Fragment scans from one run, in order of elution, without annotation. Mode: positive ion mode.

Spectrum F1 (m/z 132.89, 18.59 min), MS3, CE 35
msms <- data.frame(MZ = c(60.948, 74.965, 84.838, 86.952, 88.831, 104.920),
  y = c(0.15, 0.12, 0.32, 1.00, 0.06, 1.00))

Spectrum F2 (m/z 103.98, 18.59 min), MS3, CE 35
msms <- data.frame(MZ = c(55.920),
  y = c(1.00))

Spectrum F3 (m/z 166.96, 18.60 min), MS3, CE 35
msms <- data.frame(MZ = c(102.967, 120.926, 148.791),
  y = c(0.15, 1.00, 0.42))

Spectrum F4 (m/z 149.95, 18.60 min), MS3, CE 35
msms <- data.frame(MZ = c(103.907, 132.901),
  y = c(0.28, 1.00))

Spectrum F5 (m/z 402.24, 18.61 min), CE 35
msms <- data.frame(MZ = c(270.149, 385.355),
  y = c(0.07, 1.00))

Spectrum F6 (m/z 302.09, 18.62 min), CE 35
msms <- data.frame(MZ = c(136.049, 172.021, 172.988, 182.088, 185.104, 255.782, 260.920, 266.122, 284.207),
  y = c(1.00, 0.04, 0.04, 0.14, 0.07, 0.12, 0.05, 0.07, 0.14))

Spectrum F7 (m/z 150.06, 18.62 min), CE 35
msms <- data.frame(MZ = c(103.971, 132.917),
  y = c(0.29, 1.00))

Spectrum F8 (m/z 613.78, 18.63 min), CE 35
msms <- data.frame(MZ = c(401.020, 426.155, 446.314, 460.997, 464.257, 465.041, 566.842, 576.128, 577.351, 594.676),
  y = c(0.09, 1.00, 0.12, 0.19, 0.42, 0.14, 0.48, 0.11, 0.41, 0.10))

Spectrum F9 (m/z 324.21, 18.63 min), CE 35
msms <- data.frame(MZ = c(268.172),
  y = c(1.00))

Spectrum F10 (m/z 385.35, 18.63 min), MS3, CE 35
msms <- data.frame(MZ = c(252.371, 269.290, 270.257, 287.375, 313.320, 323.297, 326.231, 350.349, 367.309, 368.293),
  y = c(0.09, 0.64, 0.18, 0.41, 0.81, 0.13, 0.08, 0.08, 1.00, 0.91))

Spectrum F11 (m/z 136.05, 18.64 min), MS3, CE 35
msms <- data.frame(MZ = c(55.460),
  y = c(1.00))

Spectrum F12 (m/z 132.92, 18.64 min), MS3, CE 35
msms <- data.frame(MZ = c(60.877, 74.976, 84.894, 86.875, 88.985, 104.902, 114.980),
  y = c(0.12, 0.13, 0.32, 1.00, 0.06, 0.86, 0.09))

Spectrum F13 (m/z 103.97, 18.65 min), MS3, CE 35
msms <- data.frame(MZ = c(56.000),
  y = c(1.00))

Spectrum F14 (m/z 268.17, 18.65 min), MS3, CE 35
msms <- data.frame(MZ = c(212.065, 252.164),
  y = c(1.00, 0.06))

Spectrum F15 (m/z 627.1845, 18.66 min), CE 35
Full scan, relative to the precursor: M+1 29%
msms <- data.frame(MZ = c(324.957, 474.867),
  y = c(1.00, 0.04))

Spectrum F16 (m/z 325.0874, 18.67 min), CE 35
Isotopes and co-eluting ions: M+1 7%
msms <- data.frame(MZ = c(174.010, 268.183, 269.187, 313.691),
  y = c(1.00, 0.42, 0.11, 0.08))

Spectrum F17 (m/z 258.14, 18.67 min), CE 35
msms <- data.frame(MZ = c(195.094, 212.092),
  y = c(1.00, 0.54))

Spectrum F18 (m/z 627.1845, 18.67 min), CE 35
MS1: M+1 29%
msms <- data.frame(MZ = c(324.981, 326.053, 475.488),
  y = c(1.00, 0.27, 0.06))

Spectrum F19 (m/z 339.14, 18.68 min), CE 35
msms <- data.frame(MZ = c(135.965, 173.957, 188.048, 190.030, 248.822, 282.211, 321.277),
  y = c(1.00, 0.12, 0.16, 0.12, 0.06, 0.05, 0.11))

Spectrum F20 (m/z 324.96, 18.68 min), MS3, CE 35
msms <- data.frame(MZ = c(173.982),
  y = c(1.00))

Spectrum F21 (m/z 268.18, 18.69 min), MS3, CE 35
msms <- data.frame(MZ = c(212.058, 252.145),
  y = c(1.00, 0.06))

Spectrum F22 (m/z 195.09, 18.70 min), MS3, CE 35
msms <- data.frame(MZ = c(83.993),
  y = c(1.00))

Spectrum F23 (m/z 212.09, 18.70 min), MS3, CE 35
msms <- data.frame(MZ = c(195.049),
  y = c(1.00))

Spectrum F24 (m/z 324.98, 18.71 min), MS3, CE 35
msms <- data.frame(MZ = c(174.074),
  y = c(1.00))

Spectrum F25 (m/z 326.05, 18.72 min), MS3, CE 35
msms <- data.frame(MZ = c(174.027, 175.055),
  y = c(1.00, 0.96))

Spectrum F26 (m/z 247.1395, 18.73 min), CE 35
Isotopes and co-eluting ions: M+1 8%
msms <- data.frame(MZ = c(114.003, 114.912, 148.099, 175.073, 187.079, 188.091, 212.071, 213.045, 229.119, 230.140),
  y = c(0.27, 0.12, 0.16, 0.73, 1.00, 0.50, 0.14, 0.30, 0.41, 0.23))

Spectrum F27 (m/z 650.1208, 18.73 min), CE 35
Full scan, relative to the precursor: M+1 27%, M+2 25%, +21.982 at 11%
msms <- data.frame(MZ = c(352.004, 391.289, 460.244, 485.225, 501.031, 561.458, 583.570, 592.577, 613.555, 624.749),
  y = c(0.93, 0.22, 0.17, 0.18, 1.00, 0.12, 0.13, 0.10, 0.10, 0.17))

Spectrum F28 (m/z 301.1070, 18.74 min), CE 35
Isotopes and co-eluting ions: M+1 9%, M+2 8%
msms <- data.frame(MZ = c(152.023),
  y = c(1.00))

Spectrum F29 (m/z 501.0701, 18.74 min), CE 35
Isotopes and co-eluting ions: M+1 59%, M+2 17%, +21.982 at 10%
msms <- data.frame(MZ = c(351.928),
  y = c(1.00))

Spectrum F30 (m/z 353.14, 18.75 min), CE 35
msms <- data.frame(MZ = c(133.084, 149.970, 203.984, 262.710, 291.958, 307.165, 308.080, 309.135, 335.206, 336.108),
  y = c(0.12, 1.00, 0.81, 0.15, 0.12, 0.37, 0.37, 0.43, 0.16, 0.15))

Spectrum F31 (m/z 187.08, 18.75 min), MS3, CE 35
msms <- data.frame(MZ = c(69.891, 97.035, 114.926, 115.865, 125.048, 141.087, 142.913),
  y = c(0.10, 0.20, 1.00, 0.07, 0.07, 0.47, 0.18))

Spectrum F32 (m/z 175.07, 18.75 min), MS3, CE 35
msms <- data.frame(MZ = c(59.891, 111.843, 115.973, 130.110, 156.978, 158.069),
  y = c(0.13, 0.08, 0.44, 0.26, 1.00, 0.94))

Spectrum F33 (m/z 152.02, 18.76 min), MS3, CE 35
msms <- data.frame(MZ = c(108.906, 135.074),
  y = c(0.30, 1.00))

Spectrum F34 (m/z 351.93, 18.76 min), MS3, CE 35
msms <- data.frame(MZ = c(260.102, 261.982, 293.059, 308.036),
  y = c(1.00, 0.72, 0.05, 0.85))

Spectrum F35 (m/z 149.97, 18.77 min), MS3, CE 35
msms <- data.frame(MZ = c(132.859),
  y = c(1.00))

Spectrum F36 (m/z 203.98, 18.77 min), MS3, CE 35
msms <- data.frame(MZ = c(129.121, 186.119),
  y = c(0.08, 1.00))

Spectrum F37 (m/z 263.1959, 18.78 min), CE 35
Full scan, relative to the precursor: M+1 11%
msms <- data.frame(MZ = c(135.017, 172.992, 174.045, 176.174, 177.144, 190.997, 217.073, 245.125, 246.267, 247.010),
  y = c(0.07, 0.69, 0.09, 0.08, 0.06, 0.06, 0.08, 1.00, 0.22, 0.16))

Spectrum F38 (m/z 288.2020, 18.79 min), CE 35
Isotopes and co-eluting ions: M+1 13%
msms <- data.frame(MZ = c(156.066, 157.088, 175.060, 228.175, 229.171, 253.159, 270.197, 271.197),
  y = c(0.08, 0.12, 0.48, 0.05, 0.13, 0.09, 0.17, 1.00))

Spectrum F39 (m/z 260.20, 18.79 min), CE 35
msms <- data.frame(MZ = c(83.928, 129.012, 146.981, 197.099, 242.148, 243.155),
  y = c(0.11, 0.82, 0.38, 0.30, 0.29, 1.00))

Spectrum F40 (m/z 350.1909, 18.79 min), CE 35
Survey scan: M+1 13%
msms <- data.frame(MZ = c(190.144, 219.065, 235.086, 248.272, 303.832, 305.133, 306.323, 314.230, 332.222, 333.306),
  y = c(0.06, 1.00, 0.18, 0.07, 0.08, 0.16, 0.12, 0.07, 0.41, 0.12))

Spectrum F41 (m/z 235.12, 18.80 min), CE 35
msms <- data.frame(MZ = c(109.900, 137.885, 162.082, 166.000, 189.943, 207.105, 217.035, 218.123),
  y = c(0.45, 0.19, 0.81, 1.00, 0.23, 0.75, 0.32, 0.05))

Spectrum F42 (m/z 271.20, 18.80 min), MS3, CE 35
msms <- data.frame(MZ = c(140.096, 156.131, 157.969, 182.152, 208.097, 210.157, 225.185, 228.130, 254.207),
  y = c(0.05, 0.08, 0.16, 0.04, 0.04, 0.04, 0.23, 1.00, 0.38))

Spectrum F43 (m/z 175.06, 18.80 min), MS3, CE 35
msms <- data.frame(MZ = c(60.002, 115.963, 130.105, 156.994, 158.088),
  y = c(0.12, 0.44, 0.45, 0.85, 1.00))

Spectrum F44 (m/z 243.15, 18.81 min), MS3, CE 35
msms <- data.frame(MZ = c(83.890, 85.834, 101.977, 197.130, 215.112, 226.194),
  y = c(1.00, 0.07, 0.09, 0.13, 0.10, 0.67))

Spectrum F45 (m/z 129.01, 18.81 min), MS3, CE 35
msms <- data.frame(MZ = c(83.956, 101.004, 111.003),
  y = c(1.00, 0.08, 0.05))

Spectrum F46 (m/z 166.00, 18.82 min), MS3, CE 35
msms <- data.frame(MZ = c(109.908, 120.042, 138.011),
  y = c(1.00, 0.07, 0.27))

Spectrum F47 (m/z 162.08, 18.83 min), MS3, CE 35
msms <- data.frame(MZ = c(83.032, 94.912, 118.032, 120.964, 135.104, 136.979, 145.047),
  y = c(0.04, 0.18, 0.41, 0.09, 1.00, 0.07, 0.49))

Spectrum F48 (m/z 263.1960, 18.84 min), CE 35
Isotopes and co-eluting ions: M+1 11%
msms <- data.frame(MZ = c(121.077, 131.966, 172.974, 190.971, 197.070, 219.175, 227.829, 233.142, 245.076, 246.206),
  y = c(0.07, 0.68, 0.47, 0.24, 0.08, 0.29, 0.10, 0.20, 1.00, 0.18))

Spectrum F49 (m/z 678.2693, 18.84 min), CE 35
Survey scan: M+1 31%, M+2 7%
msms <- data.frame(MZ = c(204.103, 275.987, 479.067, 496.861, 546.528, 547.167, 557.444, 659.215, 660.332),
  y = c(0.10, 0.11, 0.71, 1.00, 0.09, 0.11, 0.05, 0.08, 0.05))

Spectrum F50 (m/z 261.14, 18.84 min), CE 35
msms <- data.frame(MZ = c(85.970, 128.990, 130.035, 147.099, 148.026, 197.081, 198.152, 215.141, 243.203, 244.233),
  y = c(0.12, 0.24, 0.18, 0.15, 1.00, 0.13, 0.11, 0.07, 0.43, 0.30))

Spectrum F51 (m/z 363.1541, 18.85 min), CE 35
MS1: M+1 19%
msms <- data.frame(MZ = c(164.967, 182.041, 316.238, 317.160, 345.215),
  y = c(0.08, 1.00, 0.07, 0.06, 0.05))

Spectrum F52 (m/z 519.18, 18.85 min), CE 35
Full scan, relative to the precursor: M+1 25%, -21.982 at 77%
msms <- data.frame(MZ = c(226.086, 298.226, 316.229, 411.296, 418.307, 429.268, 447.328, 501.262),
  y = c(0.05, 0.15, 0.10, 0.06, 0.05, 0.30, 0.31, 1.00))

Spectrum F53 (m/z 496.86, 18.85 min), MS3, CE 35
msms <- data.frame(MZ = c(293.909, 321.547, 365.375, 381.990, 407.453, 408.302, 448.723, 452.334, 453.311, 479.374),
  y = c(0.17, 0.52, 1.00, 0.36, 0.29, 0.47, 0.50, 0.83, 0.44, 0.46))

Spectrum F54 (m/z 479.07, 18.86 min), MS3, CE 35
msms <- data.frame(MZ = c(144.088, 148.423, 204.042, 221.800, 276.224),
  y = c(0.14, 0.07, 1.00, 0.05, 0.33))

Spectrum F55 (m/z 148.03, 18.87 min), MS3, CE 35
msms <- data.frame(MZ = c(101.916, 130.015, 131.085),
  y = c(0.14, 1.00, 0.12))

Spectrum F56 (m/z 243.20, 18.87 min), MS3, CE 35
msms <- data.frame(MZ = c(84.024, 86.075, 102.363, 129.997, 197.136, 215.091, 225.099, 226.135),
  y = c(0.18, 0.10, 0.06, 0.09, 0.37, 1.00, 0.22, 0.84))

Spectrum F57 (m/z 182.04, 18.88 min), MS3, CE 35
msms <- data.frame(MZ = c(136.056, 165.031),
  y = c(0.14, 1.00))

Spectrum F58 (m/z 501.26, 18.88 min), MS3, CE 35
msms <- data.frame(MZ = c(226.031, 244.108, 298.241, 316.414, 351.177, 411.231, 429.334),
  y = c(0.12, 0.07, 0.70, 0.04, 0.26, 1.00, 0.64))

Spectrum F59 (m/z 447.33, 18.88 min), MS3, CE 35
msms <- data.frame(MZ = c(226.134, 244.124, 327.158, 346.238, 387.330, 429.323),
  y = c(0.17, 0.18, 0.04, 0.51, 0.07, 1.00))

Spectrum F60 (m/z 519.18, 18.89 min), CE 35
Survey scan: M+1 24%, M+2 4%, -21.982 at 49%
msms <- data.frame(MZ = c(226.102, 244.194, 298.097, 316.137, 411.265, 429.258, 447.227, 459.204, 501.276),
  y = c(0.09, 0.07, 0.08, 0.42, 0.09, 0.68, 1.00, 0.05, 0.68))

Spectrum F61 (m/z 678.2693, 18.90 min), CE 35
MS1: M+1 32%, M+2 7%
msms <- data.frame(MZ = c(276.158, 479.066, 496.383, 497.187, 547.168, 549.198, 640.404, 641.539, 659.300, 660.376),
  y = c(0.10, 0.56, 0.40, 1.00, 0.32, 0.11, 0.13, 0.08, 0.11, 0.12))

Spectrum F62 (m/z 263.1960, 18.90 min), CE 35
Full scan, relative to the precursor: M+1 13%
msms <- data.frame(MZ = c(98.088, 129.105, 129.973, 132.001, 173.065, 198.226, 219.169, 227.001, 245.202, 246.213),
  y = c(0.06, 0.06, 0.06, 1.00, 0.12, 0.05, 0.21, 0.05, 0.45, 0.18))

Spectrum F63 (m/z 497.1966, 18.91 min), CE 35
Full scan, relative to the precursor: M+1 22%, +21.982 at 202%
msms <- data.frame(MZ = c(204.076, 222.002, 276.077, 294.082, 479.069),
  y = c(0.21, 0.07, 0.11, 0.06, 1.00))

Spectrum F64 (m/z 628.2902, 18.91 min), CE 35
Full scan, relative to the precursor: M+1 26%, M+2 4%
msms <- data.frame(MZ = c(446.041, 447.094, 479.147, 497.136, 499.133, 584.372, 592.434, 604.784, 610.408, 611.226),
  y = c(0.09, 0.42, 0.14, 1.00, 0.11, 0.10, 0.10, 0.11, 0.24, 0.10))

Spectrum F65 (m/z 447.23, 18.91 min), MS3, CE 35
msms <- data.frame(MZ = c(226.048, 244.143, 327.286, 346.237, 387.224, 429.323),
  y = c(0.15, 0.24, 0.04, 0.57, 0.05, 1.00))

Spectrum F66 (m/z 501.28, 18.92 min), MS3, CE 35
msms <- data.frame(MZ = c(226.100, 244.072, 298.215, 351.247, 411.235, 429.257),
  y = c(0.10, 0.07, 0.47, 0.16, 1.00, 0.62))

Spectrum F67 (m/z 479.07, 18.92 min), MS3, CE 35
msms <- data.frame(MZ = c(138.008, 167.908, 186.011, 204.103, 221.945, 276.054),
  y = c(0.11, 0.12, 0.18, 1.00, 0.23, 0.24))

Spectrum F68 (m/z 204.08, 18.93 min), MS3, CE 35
msms <- data.frame(MZ = c(125.885, 138.032, 167.917, 186.004),
  y = c(0.24, 0.12, 0.42, 1.00))

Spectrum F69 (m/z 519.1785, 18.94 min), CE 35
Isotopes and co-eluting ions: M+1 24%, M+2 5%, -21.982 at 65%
msms <- data.frame(MZ = c(226.116, 244.165, 316.190, 411.263, 429.226, 447.236, 459.389, 501.250),
  y = c(0.07, 0.06, 0.42, 0.07, 0.66, 1.00, 0.05, 0.45))

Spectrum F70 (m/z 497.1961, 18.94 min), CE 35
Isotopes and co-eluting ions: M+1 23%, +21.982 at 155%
msms <- data.frame(MZ = c(204.089, 222.012, 276.096, 294.071, 479.103),
  y = c(0.22, 0.07, 0.09, 0.05, 1.00))

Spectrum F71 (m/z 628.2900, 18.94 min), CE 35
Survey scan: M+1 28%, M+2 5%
msms <- data.frame(MZ = c(478.933, 480.219, 496.178, 497.108, 498.131, 499.300, 563.267, 610.434, 611.634, 612.459),
  y = c(0.15, 0.08, 0.10, 1.00, 0.13, 0.22, 0.09, 0.17, 0.23, 0.15))

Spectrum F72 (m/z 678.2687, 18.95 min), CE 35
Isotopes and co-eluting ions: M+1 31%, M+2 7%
msms <- data.frame(MZ = c(479.197, 547.004, 549.139, 583.085, 590.305, 612.328, 618.866, 625.981, 659.382, 660.699),
  y = c(0.47, 0.87, 0.52, 0.58, 0.48, 0.60, 0.47, 1.00, 0.55, 0.81))

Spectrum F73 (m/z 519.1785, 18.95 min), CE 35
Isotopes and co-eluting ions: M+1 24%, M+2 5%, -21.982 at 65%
msms <- data.frame(MZ = c(226.098, 244.112, 316.156, 317.150, 429.276, 430.316, 447.271, 448.337, 501.286, 502.365),
  y = c(0.08, 0.07, 0.48, 0.10, 0.74, 0.25, 1.00, 0.42, 0.43, 0.17))

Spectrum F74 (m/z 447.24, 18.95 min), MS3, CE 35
msms <- data.frame(MZ = c(226.025, 244.087, 327.249, 346.225, 387.197, 429.318),
  y = c(0.18, 0.19, 0.06, 0.66, 0.05, 1.00))

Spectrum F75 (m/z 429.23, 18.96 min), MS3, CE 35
msms <- data.frame(MZ = c(196.182, 207.959, 226.092, 244.059, 369.128, 411.203),
  y = c(0.07, 0.05, 1.00, 0.66, 0.09, 0.07))

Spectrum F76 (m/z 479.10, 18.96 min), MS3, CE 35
msms <- data.frame(MZ = c(137.956, 167.893, 186.043, 203.969, 221.981, 276.127),
  y = c(0.08, 0.12, 0.13, 1.00, 0.23, 0.21))

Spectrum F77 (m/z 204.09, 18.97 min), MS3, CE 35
msms <- data.frame(MZ = c(125.986, 167.946, 186.012),
  y = c(0.22, 0.68, 1.00))

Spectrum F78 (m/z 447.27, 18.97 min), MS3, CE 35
msms <- data.frame(MZ = c(226.017, 244.120, 327.258, 346.189, 347.200, 387.422, 429.274, 430.283),
  y = c(0.16, 0.21, 0.05, 0.54, 0.11, 0.04, 1.00, 0.39))

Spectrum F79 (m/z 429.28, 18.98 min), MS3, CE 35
msms <- data.frame(MZ = c(167.052, 196.020, 208.199, 226.018, 227.170, 244.160, 245.168, 369.233, 370.295, 388.327),
  y = c(0.04, 0.11, 0.08, 1.00, 0.12, 0.87, 0.05, 0.08, 0.08, 0.07))

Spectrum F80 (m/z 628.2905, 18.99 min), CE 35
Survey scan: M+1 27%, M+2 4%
msms <- data.frame(MZ = c(447.421, 495.745, 496.520, 497.197, 498.438, 537.439, 538.286, 582.394, 610.634, 611.409),
  y = c(0.08, 0.08, 0.16, 1.00, 0.22, 0.11, 0.15, 0.09, 0.14, 0.08))

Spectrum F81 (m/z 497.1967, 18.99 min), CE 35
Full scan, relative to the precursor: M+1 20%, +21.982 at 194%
msms <- data.frame(MZ = c(204.071, 221.976, 276.171, 294.126, 479.076),
  y = c(0.21, 0.07, 0.09, 0.06, 1.00))

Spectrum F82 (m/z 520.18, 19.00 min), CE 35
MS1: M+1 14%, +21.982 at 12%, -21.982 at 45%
msms <- data.frame(MZ = c(226.127, 316.141, 317.235, 429.247, 430.228, 447.224, 448.333, 459.234, 501.270, 502.244),
  y = c(0.09, 0.44, 0.08, 0.70, 0.17, 1.00, 0.27, 0.07, 0.41, 0.12))

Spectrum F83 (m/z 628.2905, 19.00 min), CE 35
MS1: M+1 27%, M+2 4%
msms <- data.frame(MZ = c(244.252, 354.317, 390.930, 425.099, 477.381, 478.077, 500.105, 510.473, 555.941, 610.417),
  y = c(0.32, 0.57, 0.90, 0.42, 0.36, 0.28, 1.00, 0.71, 0.50, 0.32))

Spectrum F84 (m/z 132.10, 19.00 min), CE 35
msms <- data.frame(MZ = c(85.945),
  y = c(1.00))

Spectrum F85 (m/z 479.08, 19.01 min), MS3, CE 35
msms <- data.frame(MZ = c(137.970, 167.983, 186.043, 204.054, 222.043, 276.061),
  y = c(0.10, 0.12, 0.13, 1.00, 0.24, 0.12))

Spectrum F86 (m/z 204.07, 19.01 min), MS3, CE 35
msms <- data.frame(MZ = c(125.991, 167.991, 185.986),
  y = c(0.21, 0.55, 1.00))

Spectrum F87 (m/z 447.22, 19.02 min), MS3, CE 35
msms <- data.frame(MZ = c(226.163, 244.039, 327.275, 346.218, 347.185, 387.319, 429.253, 430.218),
  y = c(0.22, 0.21, 0.05, 0.63, 0.11, 0.06, 1.00, 0.35))

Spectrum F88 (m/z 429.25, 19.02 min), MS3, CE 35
msms <- data.frame(MZ = c(196.120, 208.054, 226.081, 227.003, 244.151, 369.261, 381.068),
  y = c(0.05, 0.04, 1.00, 0.07, 0.53, 0.08, 0.05))

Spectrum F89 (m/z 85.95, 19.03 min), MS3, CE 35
msms <- data.frame(MZ = c(69.072),
  y = c(1.00))

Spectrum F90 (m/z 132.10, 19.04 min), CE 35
msms <- data.frame(MZ = c(85.915),
  y = c(1.00))

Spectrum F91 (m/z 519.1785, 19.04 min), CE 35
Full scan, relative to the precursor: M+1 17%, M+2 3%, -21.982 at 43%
msms <- data.frame(MZ = c(226.155, 316.147, 317.256, 411.236, 429.265, 430.301, 447.245, 448.359, 501.279, 502.292),
  y = c(0.10, 0.48, 0.09, 0.07, 0.72, 0.19, 1.00, 0.27, 0.48, 0.15))

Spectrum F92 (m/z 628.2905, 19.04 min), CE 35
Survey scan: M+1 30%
msms <- data.frame(MZ = c(448.086, 476.354, 498.277, 510.960, 519.564, 539.079, 541.199, 583.089, 606.209, 610.973),
  y = c(0.39, 0.29, 1.00, 0.21, 0.19, 0.29, 0.32, 0.35, 0.23, 0.30))

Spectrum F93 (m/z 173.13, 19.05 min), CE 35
msms <- data.frame(MZ = c(112.065, 115.974, 127.082, 130.055, 154.827, 156.007),
  y = c(0.46, 0.88, 1.00, 0.92, 0.60, 0.45))

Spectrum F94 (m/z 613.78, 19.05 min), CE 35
msms <- data.frame(MZ = c(411.173, 438.227, 460.529, 461.382, 475.059, 496.769, 549.724, 570.498, 577.364, 595.008),
  y = c(0.40, 0.45, 0.70, 1.00, 0.40, 0.39, 0.46, 0.45, 0.41, 0.44))

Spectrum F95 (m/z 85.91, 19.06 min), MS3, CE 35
msms <- data.frame(MZ = c(68.930),
  y = c(1.00))

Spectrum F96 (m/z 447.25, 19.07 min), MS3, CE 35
msms <- data.frame(MZ = c(226.102, 244.126, 346.149, 347.267, 387.267, 429.273, 430.323),
  y = c(0.17, 0.15, 0.59, 0.06, 0.06, 1.00, 0.13))

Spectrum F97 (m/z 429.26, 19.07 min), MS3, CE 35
msms <- data.frame(MZ = c(167.026, 195.902, 208.301, 226.096, 227.096, 244.085, 245.116, 370.082, 381.217, 388.421),
  y = c(0.10, 0.08, 0.08, 1.00, 0.14, 0.68, 0.05, 0.06, 0.07, 0.05))

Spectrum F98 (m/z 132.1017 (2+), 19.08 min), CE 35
msms <- data.frame(MZ = c(85.940),
  y = c(1.00))

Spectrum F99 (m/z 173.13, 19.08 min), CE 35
msms <- data.frame(MZ = c(71.014, 84.001, 110.988, 115.989, 125.073, 127.142, 130.083, 155.047, 155.944),
  y = c(0.15, 0.26, 0.20, 1.00, 0.10, 0.92, 0.91, 0.18, 0.20))

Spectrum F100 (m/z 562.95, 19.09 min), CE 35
msms <- data.frame(MZ = c(340.214, 341.305, 415.997, 431.034, 432.018, 461.389, 472.243, 490.344, 544.252, 545.335),
  y = c(0.26, 0.29, 0.08, 0.22, 0.11, 0.21, 0.29, 0.10, 1.00, 0.25))

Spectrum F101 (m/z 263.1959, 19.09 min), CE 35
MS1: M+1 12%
msms <- data.frame(MZ = c(132.005, 218.107, 227.883, 246.176),
  y = c(0.05, 0.08, 0.08, 1.00))

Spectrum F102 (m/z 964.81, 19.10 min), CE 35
msms <- data.frame(MZ = c(672.872, 818.996, 832.880, 837.785, 845.230, 875.942, 896.057, 906.858, 929.543, 946.719),
  y = c(0.76, 0.53, 0.83, 0.40, 1.00, 0.53, 0.67, 0.29, 0.51, 0.31))

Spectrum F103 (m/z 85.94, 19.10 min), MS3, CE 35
msms <- data.frame(MZ = c(68.928),
  y = c(1.00))

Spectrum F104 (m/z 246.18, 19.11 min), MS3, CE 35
msms <- data.frame(MZ = c(139.980, 172.941, 182.119, 186.002, 198.002, 200.188, 202.125, 210.247, 218.154, 228.186),
  y = c(0.08, 0.12, 0.06, 0.56, 0.23, 0.61, 0.11, 0.12, 0.71, 1.00))

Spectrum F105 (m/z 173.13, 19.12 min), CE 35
msms <- data.frame(MZ = c(115.925, 117.089, 125.963, 127.077, 145.057, 146.058, 155.065, 156.073),
  y = c(1.00, 0.17, 0.08, 0.31, 0.28, 0.14, 0.91, 0.21))

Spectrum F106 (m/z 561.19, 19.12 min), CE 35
msms <- data.frame(MZ = c(250.162, 340.240, 358.280, 429.273, 460.236, 471.283, 489.341, 492.417, 543.288, 544.200),
  y = c(0.05, 0.69, 0.11, 0.06, 0.27, 0.30, 0.21, 0.06, 1.00, 0.06))

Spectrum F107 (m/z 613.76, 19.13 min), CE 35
msms <- data.frame(MZ = c(439.351, 460.310, 461.441, 482.179, 495.167, 556.024, 562.138, 567.133, 575.628, 595.138),
  y = c(0.24, 1.00, 0.50, 0.25, 0.25, 0.27, 0.31, 0.50, 0.52, 0.23))

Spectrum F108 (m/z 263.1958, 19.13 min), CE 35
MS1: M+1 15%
msms <- data.frame(MZ = c(132.931, 205.939, 218.197, 219.895, 228.130, 246.107),
  y = c(0.08, 0.04, 0.17, 0.05, 0.24, 1.00))

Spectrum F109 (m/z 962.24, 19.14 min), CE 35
msms <- data.frame(MZ = c(554.972, 555.600, 640.052, 831.115, 844.341, 871.200, 874.653, 895.879, 943.551, 944.685),
  y = c(0.40, 0.75, 0.48, 0.51, 0.47, 0.37, 0.47, 0.42, 1.00, 0.89))

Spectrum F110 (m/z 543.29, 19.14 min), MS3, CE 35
msms <- data.frame(MZ = c(226.208, 244.185, 268.164, 340.267, 351.273, 358.253, 453.285, 471.323, 484.307, 515.390),
  y = c(0.11, 0.16, 0.06, 1.00, 0.48, 0.63, 0.29, 0.78, 0.13, 0.13))

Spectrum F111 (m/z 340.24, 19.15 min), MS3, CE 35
msms <- data.frame(MZ = c(98.045, 113.164, 124.932, 148.023, 235.516, 250.088),
  y = c(0.05, 0.10, 0.40, 0.11, 0.05, 1.00))

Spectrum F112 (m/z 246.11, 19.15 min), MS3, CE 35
msms <- data.frame(MZ = c(176.278, 181.930, 198.223, 200.081, 202.037, 209.772, 218.132, 228.233),
  y = c(0.05, 0.22, 0.44, 0.69, 0.06, 0.11, 0.51, 1.00))

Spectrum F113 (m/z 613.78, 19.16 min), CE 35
msms <- data.frame(MZ = c(460.379, 461.274, 481.221, 495.143, 496.928, 498.051, 512.336, 549.545, 556.319, 595.965),
  y = c(1.00, 0.29, 0.47, 0.29, 0.52, 0.33, 0.29, 0.29, 0.40, 0.31))

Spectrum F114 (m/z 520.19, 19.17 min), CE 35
msms <- data.frame(MZ = c(226.050, 316.168, 317.156, 411.227, 429.248, 430.265, 447.262, 448.312, 501.263, 502.351),
  y = c(0.09, 0.47, 0.10, 0.07, 0.67, 0.23, 1.00, 0.31, 0.49, 0.23))

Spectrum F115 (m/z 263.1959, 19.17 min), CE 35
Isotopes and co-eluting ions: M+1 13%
msms <- data.frame(MZ = c(218.128, 227.966, 246.090),
  y = c(0.09, 0.08, 1.00))

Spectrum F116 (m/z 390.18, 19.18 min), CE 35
msms <- data.frame(MZ = c(131.971, 259.063),
  y = c(0.16, 1.00))

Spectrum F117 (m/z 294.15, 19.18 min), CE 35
msms <- data.frame(MZ = c(276.125),
  y = c(1.00))

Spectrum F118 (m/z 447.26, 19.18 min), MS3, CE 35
msms <- data.frame(MZ = c(226.102, 244.018, 327.181, 346.219, 347.262, 387.152, 429.199, 430.235),
  y = c(0.16, 0.22, 0.07, 0.65, 0.07, 0.05, 1.00, 0.20))

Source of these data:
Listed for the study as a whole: food metagenome, blank sample
Instrument: LTQ-FT (Thermo Fisher Scientific)
Sample: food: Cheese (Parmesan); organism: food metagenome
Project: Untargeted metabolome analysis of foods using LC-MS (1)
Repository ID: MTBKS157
